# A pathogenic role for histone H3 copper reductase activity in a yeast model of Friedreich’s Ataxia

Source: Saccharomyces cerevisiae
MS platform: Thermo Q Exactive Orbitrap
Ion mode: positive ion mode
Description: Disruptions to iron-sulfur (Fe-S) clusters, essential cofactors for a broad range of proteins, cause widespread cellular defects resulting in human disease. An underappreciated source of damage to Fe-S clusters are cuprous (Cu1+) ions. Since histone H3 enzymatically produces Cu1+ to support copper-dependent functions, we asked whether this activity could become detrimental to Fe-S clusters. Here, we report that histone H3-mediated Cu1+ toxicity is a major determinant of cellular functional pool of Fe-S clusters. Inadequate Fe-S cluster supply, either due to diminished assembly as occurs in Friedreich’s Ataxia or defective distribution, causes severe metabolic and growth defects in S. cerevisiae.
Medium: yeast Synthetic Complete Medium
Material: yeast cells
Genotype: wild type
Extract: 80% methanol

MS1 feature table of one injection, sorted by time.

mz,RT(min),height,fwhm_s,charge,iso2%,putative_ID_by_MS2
328.2227,1.89,2.8e6,12,-,-,
342.2384,1.89,2.7e6,9,-,-,
302.2071,1.89,2.4e6,9,-,-,
219.1127,1.89,2.0e6,9,-,-,
217.1546,1.94,1.2e7,12,1,-,
279.1371,1.94,5.8e6,12,1,-,
326.2072,1.94,4.9e6,9,1,-,
232.1368,1.94,4.8e6,9,-,-,
195.1227,1.94,4.5e6,9,-,-,
295.1650,1.94,4.4e6,9,1,-,
173.1285,1.94,3.6e6,18,-,-,
220.0638,1.94,3.5e6,9,-,-,
181.0971,1.94,2.9e6,9,-,-,
300.1915,1.94,2.9e6,9,-,-,
423.1793,1.94,2.8e6,9,-,-,
288.1915,1.94,2.4e6,9,-,-,
202.1438,1.94,2.3e6,9,-,-,
174.1125,1.94,2.3e6,9,-,-,
330.2019,1.94,2.2e6,12,-,-,
149.0743,1.94,1.9e6,15,-,-,
309.1375,1.94,1.9e6,12,1,-,
220.1002,1.94,1.8e6,9,-,-,
237.1232,1.94,1.6e6,12,-,-,
195.1130,1.94,1.5e6,9,-,-,
203.1390,1.99,8.2e6,15,1,-,
263.1387,1.99,4.3e6,15,1,-,
146.1175,1.99,4.1e6,18,1,-,C7H16NO2+
267.1448,1.99,3.8e6,18,-,-,
230.1578,1.99,3.8e6,27,1,-,
245.0953,1.99,3.7e6,18,-,-,
188.1281,1.99,1.6e6,15,1,-,
144.0477,2.04,2.4e7,15,1,5,
192.0688,2.04,9.0e6,21,-,-,
154.0974,2.04,7.0e6,18,1,-,
265.1115,2.04,4.4e6,21,1,4,
160.0756,2.14,1.0e7,12,1,-,
104.0709,2.14,3.0e6,24,1,-,C4H10NO2+
318.2998,2.14,2.3e6,33,1,-,
198.0525,2.19,2.5e6,15,-,-,
181.0259,2.19,1.7e6,15,-,-,
